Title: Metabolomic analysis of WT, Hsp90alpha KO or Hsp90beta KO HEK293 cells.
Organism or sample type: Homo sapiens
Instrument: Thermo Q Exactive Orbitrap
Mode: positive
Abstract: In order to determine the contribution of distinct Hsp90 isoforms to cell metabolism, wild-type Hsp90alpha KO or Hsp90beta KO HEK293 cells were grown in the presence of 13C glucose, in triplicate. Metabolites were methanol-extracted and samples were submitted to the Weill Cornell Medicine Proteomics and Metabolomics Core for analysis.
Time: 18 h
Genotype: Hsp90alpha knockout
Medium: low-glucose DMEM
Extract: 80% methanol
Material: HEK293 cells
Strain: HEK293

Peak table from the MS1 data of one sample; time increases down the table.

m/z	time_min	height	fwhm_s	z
397.110	6.50	2.9e5	16	1
518.213	6.50	2.7e5	11	1
578.154	6.50	2.1e5	15	1
118.065	6.50	2.0e5	15	-
184.073	6.50	1.8e5	128	-
540.195	6.50	1.5e5	12	1
353.146	6.50	1.2e5	9	1
432.120	6.50	9.2e4	16	1
394.160	6.50	7.2e4	15	1
331.164	6.50	7.1e4	10	-
429.133	6.50	7.0e4	14	-
91.054	6.50	6.7e4	12	-
413.155	6.50	6.6e4	14	-
584.171	6.50	6.4e4	13	-
172.096	6.50	6.2e4	20	-
155.699	6.50	5.6e4	7	-
181.014	6.50	5.1e4	16	-
421.137	6.50	4.8e4	17	-
482.088	6.50	4.3e4	17	-
206.055	6.50	4.0e4	103	-
104.061	6.50	4.0e4	7	-
172.075	6.50	3.7e4	11	-
246.144	6.50	3.2e4	16	-
683.291	6.50	3.2e4	9	-
236.073	6.50	3.2e4	15	-
94.065	6.50	3.1e4	34	-
343.036	6.50	2.9e4	12	-
291.100	6.50	2.8e4	7	-
172.133	6.50	2.8e4	47	-
572.137	6.50	2.8e4	12	-
264.054	6.52	2.1e5	18	1
286.086	6.52	1.4e5	17	-
245.059	6.52	6.5e4	17	-
416.142	6.52	4.8e4	17	-
765.214	6.52	4.6e4	12	-
149.023	6.52	4.6e4	7	-
245.149	6.52	3.4e4	13	-
285.052	6.52	3.0e4	16	-
250.050	6.54	8.4e4	15	-
77.038	6.54	7.1e4	10	-
562.175	6.54	6.9e4	15	-
76.076	6.54	5.2e4	17	-
455.069	6.54	4.5e4	16	-
146.165	6.54	3.5e4	28	-
217.107	6.54	3.0e4	13	-
124.059	6.54	3.0e4	29	-
148.097	6.56	3.2e5	13	-
251.076	6.56	1.1e5	17	-
281.085	6.56	9.6e4	13	-
203.102	6.56	7.3e4	13	-
225.084	6.56	6.2e4	9	-
235.080	6.56	5.0e4	16	-
237.086	6.56	4.8e4	15	-
164.143	6.56	3.5e4	23	-
172.107	6.56	3.2e4	9	-
133.076	6.56	3.2e4	21	-
156.102	6.56	3.1e4	24	-
295.027	6.58	1.0e5	26	-
164.071	6.58	7.4e4	11	-
142.948	6.58	7.0e4	54	-
259.103	6.58	6.3e4	11	-
329.181	6.58	4.7e4	15	-
330.008	6.58	4.4e4	18	-
169.133	6.58	3.6e4	22	-
500.206	6.60	1.5e5	12	1
484.229	6.60	1.4e5	11	1
156.076	6.60	6.3e4	29	-
156.113	6.60	5.0e4	39	-
166.056	6.60	4.0e4	12	-
133.099	6.62	3.4e5	5	-
335.127	6.62	2.5e5	16	1
213.098	6.62	1.3e5	56	-
436.228	6.62	8.7e4	16	-
506.211	6.62	7.3e4	6	-
379.170	6.62	6.9e4	12	-
458.210	6.62	5.9e4	11	-
158.096	6.62	5.6e4	314	-
528.193	6.62	4.4e4	11	-
392.287	6.62	3.7e4	19	-
149.100	6.62	2.9e4	9	-
226.105	6.64	3.3e5	17	1
204.113	6.64	3.3e5	14	-
376.154	6.64	3.1e5	14	1
204.115	6.64	2.7e5	16	-
166.097	6.64	1.3e5	19	-
85.028	6.64	1.0e5	6	-
544.170	6.64	9.3e4	10	-
522.188	6.64	7.4e4	7	-
360.176	6.64	6.9e4	12	-
382.158	6.64	4.4e4	12	-
140.082	6.64	3.9e4	6	-
132.094	6.66	3.8e5	8	-
357.109	6.66	1.7e5	14	1
148.042	6.66	9.8e4	16	-
395.148	6.66	9.4e4	14	-
363.126	6.66	8.8e4	14	-
169.097	6.66	6.0e4	30	-
118.122	6.66	6.0e4	46	-
863.841	6.66	5.8e4	6	-
407.238	6.66	5.1e4	7	-
